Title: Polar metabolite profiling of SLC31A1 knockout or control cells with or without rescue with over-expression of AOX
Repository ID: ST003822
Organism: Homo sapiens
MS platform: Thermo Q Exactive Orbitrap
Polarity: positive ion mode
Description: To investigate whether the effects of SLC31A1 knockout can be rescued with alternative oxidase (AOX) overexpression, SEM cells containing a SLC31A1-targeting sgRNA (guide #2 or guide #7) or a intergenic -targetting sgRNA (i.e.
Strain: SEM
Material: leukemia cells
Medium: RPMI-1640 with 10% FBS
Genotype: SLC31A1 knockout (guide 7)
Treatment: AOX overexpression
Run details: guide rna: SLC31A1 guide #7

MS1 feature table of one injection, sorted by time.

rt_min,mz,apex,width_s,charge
10.60,362.069,6.1e4,14,-
10.60,228.050,5.9e4,23,-
10.60,229.045,5.8e4,8,-
10.60,327.070,5.2e4,39,-
10.60,173.044,4.8e4,14,-
10.60,333.082,4.7e4,29,-
10.60,494.126,4.5e4,52,-
10.60,195.029,4.3e4,15,-
10.60,584.143,3.5e4,12,-
10.60,278.051,3.3e4,9,-
10.63,276.071,3.4e5,27,1
10.63,411.112,2.9e5,17,-
10.63,334.076,2.2e5,15,-
10.63,349.087,1.8e5,32,-
10.63,252.993,1.7e5,47,-
10.63,264.071,1.6e5,44,-
10.63,390.102,1.1e5,55,-
10.63,403.084,1.0e5,64,-
10.63,441.065,9.5e4,26,-
10.63,213.040,9.4e4,21,-
10.63,348.091,7.5e4,68,-
10.63,458.022,6.1e4,11,-
10.63,216.087,6.1e4,56,-
10.63,225.039,5.8e4,23,-
10.63,421.334,5.6e4,140,-
10.63,287.039,5.5e4,24,-
10.63,218.066,5.1e4,58,-
10.63,388.086,4.9e4,96,-
10.63,243.060,4.7e4,8,-
10.63,468.999,4.5e4,9,-
10.63,170.045,4.5e4,12,-
10.63,137.023,4.2e4,15,-
10.63,454.997,3.9e4,15,-
10.63,439.019,3.7e4,15,-
10.63,496.111,3.7e4,8,-
10.63,247.044,3.5e4,11,-
10.65,448.119,3.2e5,33,1
10.65,275.040,2.5e5,17,-
10.65,319.063,2.0e5,52,-
10.65,447.017,1.7e5,14,-
10.65,258.061,1.6e5,32,-
10.65,246.985,1.0e5,23,-
10.65,465.145,9.3e4,40,-
10.65,259.056,7.5e4,20,-
10.65,205.082,5.6e4,18,-
10.65,241.032,4.4e4,9,-
10.65,211.024,4.2e4,14,-
10.65,446.021,4.2e4,8,-
10.65,299.037,3.9e4,27,-
10.68,273.037,2.8e5,17,-
10.68,219.050,2.2e5,14,-
10.68,438.134,1.9e5,14,-
10.68,313.066,1.7e5,20,-
10.68,331.076,1.7e5,32,-
10.68,305.049,1.7e5,26,-
10.68,312.092,1.3e5,44,-
10.68,389.080,1.2e5,18,-
10.68,277.055,1.1e5,29,-
10.68,201.040,9.5e4,18,-
10.68,476.033,9.4e4,12,-
10.68,300.092,5.9e4,44,-
10.68,313.029,5.7e4,14,-
10.68,139.039,5.6e4,20,-
10.68,340.113,5.1e4,38,-
10.68,486.125,5.0e4,15,-
10.68,328.077,4.1e4,21,-
10.68,177.066,4.1e4,66,-
10.68,216.050,3.6e4,64,-
10.70,363.092,1.9e5,61,-
10.70,175.071,1.7e5,14,-
10.70,279.071,1.3e5,33,-
10.70,365.105,1.1e5,24,-
10.70,306.081,8.9e4,88,-
10.70,345.080,7.8e4,61,-
10.70,168.011,6.3e4,33,-
10.70,418.096,6.1e4,91,-
10.70,309.092,6.0e4,35,-
10.70,365.061,4.9e4,14,-
10.70,467.131,4.5e4,20,-
10.70,95.060,3.9e4,23,-
10.73,330.102,3.3e5,15,-
10.73,128.034,2.8e5,18,-
10.73,141.018,2.6e5,17,-
10.73,295.065,2.3e5,14,-
10.73,317.060,1.7e5,17,-
10.73,231.050,9.5e4,23,-
10.73,241.067,5.4e4,24,-
10.73,135.055,3.8e4,23,-
10.75,339.102,3.6e5,43,-
10.75,589.043,1.4e5,14,-
10.75,381.082,1.2e5,23,-
10.75,567.060,6.5e4,11,-
10.75,464.100,5.3e4,12,-
10.75,351.031,4.3e4,9,-
10.75,268.129,3.2e4,11,-
10.78,155.034,9.4e4,20,-
10.78,403.037,7.8e4,26,-
10.78,737.990,7.2e4,15,-
10.78,75.100,5.5e4,245,-
10.78,168.066,4.2e4,12,-
10.78,304.084,3.4e4,15,-
10.80,155.082,1.6e5,40,-
10.80,97.028,1.4e5,18,-
10.80,570.997,1.2e5,18,-
10.80,365.057,8.9e4,18,-
10.80,448.972,5.5e4,17,-
10.80,391.044,5.3e4,11,-
10.80,358.134,4.3e4,8,-
10.80,170.118,4.0e4,419,-
10.80,286.140,4.0e4,37,-
10.83,426.990,3.7e5,18,1
10.83,529.971,1.3e5,21,-
10.83,97.027,6.9e4,20,-
10.83,769.078,6.8e4,11,-
10.83,442.964,5.4e4,9,-
10.83,809.006,5.0e4,9,-
10.83,464.974,3.9e4,6,-
10.85,463.107,1.1e5,38,-
10.85,407.128,9.7e4,21,-
10.85,468.004,9.0e4,17,-
10.85,634.997,6.0e4,12,-
10.85,176.038,4.9e4,9,-
10.85,127.050,3.3e4,21,-
10.88,463.071,2.4e5,17,1
10.88,335.072,2.3e5,14,-
10.88,485.053,8.9e4,15,-
10.88,172.108,5.2e4,21,-
10.88,291.032,3.4e4,15,-
10.90,164.056,1.6e5,14,-
10.90,280.066,1.3e5,15,-
10.90,480.098,9.9e4,21,-
10.90,292.066,6.8e4,36,-
10.90,523.129,6.4e4,62,-
10.90,160.076,5.2e4,60,-
10.93,359.069,2.6e5,15,-
10.93,152.057,1.7e5,15,-
10.93,177.051,7.8e4,11,-
10.93,386.047,7.5e4,15,-
10.93,362.082,5.8e4,58,-
10.93,387.034,5.1e4,24,-
10.93,538.141,4.3e4,54,-
10.93,375.042,4.2e4,8,-
10.93,193.144,4.2e4,416,-
10.93,277.066,4.1e4,24,-
10.95,303.047,2.0e5,20,-
10.95,363.067,1.2e5,18,-
10.95,308.097,1.2e5,40,-
10.95,370.096,1.0e5,31,-
10.95,452.103,9.0e4,94,-
10.95,134.045,6.3e4,11,-
10.95,382.107,5.8e4,35,-
10.95,361.037,4.9e4,14,-
10.95,316.065,4.4e4,99,-
10.95,439.118,3.5e4,12,-
10.95,321.057,3.5e4,6,-
10.95,462.087,3.5e4,18,-
10.95,128.071,3.3e4,163,-
10.98,524.124,1.8e5,20,1
10.98,247.056,1.4e5,14,-
10.98,440.102,3.9e4,8,-
10.98,343.039,3.8e4,8,-
11.01,333.043,1.2e5,43,-
11.01,375.113,7.5e4,12,-
11.01,334.087,6.6e4,18,-
11.01,319.113,4.4e4,11,-
11.01,386.092,3.8e4,21,-
11.01,241.155,2.8e4,9,-
11.01,382.133,2.7e4,17,-
11.03,475.068,2.1e5,18,1
11.03,491.044,4.6e4,9,-
11.03,172.061,3.0e4,12,-
11.06,229.046,2.9e5,14,-
11.06,243.050,2.2e5,14,-
11.06,388.144,1.5e5,12,-
11.06,381.102,7.0e4,78,-
11.06,266.135,6.8e4,83,-
11.06,375.052,6.3e4,28,-
11.06,403.144,5.2e4,18,-
11.06,225.040,4.6e4,14,-
11.06,463.089,4.3e4,12,-
11.06,480.133,4.2e4,75,-
11.06,175.181,3.3e4,14,-
11.08,381.042,2.0e5,12,-
11.08,435.075,1.3e5,28,-
11.08,350.155,1.0e5,12,-
11.08,498.145,5.7e4,31,-
11.08,195.029,4.3e4,18,-
11.08,506.112,3.9e4,17,-
11.08,137.023,3.5e4,14,-
11.08,103.058,2.8e4,17,-
11.11,327.079,2.2e5,12,-
11.11,355.097,8.7e4,34,-
11.11,343.053,5.8e4,11,-
11.11,330.081,5.8e4,37,-
11.11,265.055,5.6e4,12,-
11.11,417.064,5.5e4,138,-
11.11,206.114,4.7e4,31,-
11.11,462.145,4.4e4,12,-
11.11,197.045,4.3e4,25,-
11.11,139.039,4.0e4,14,-
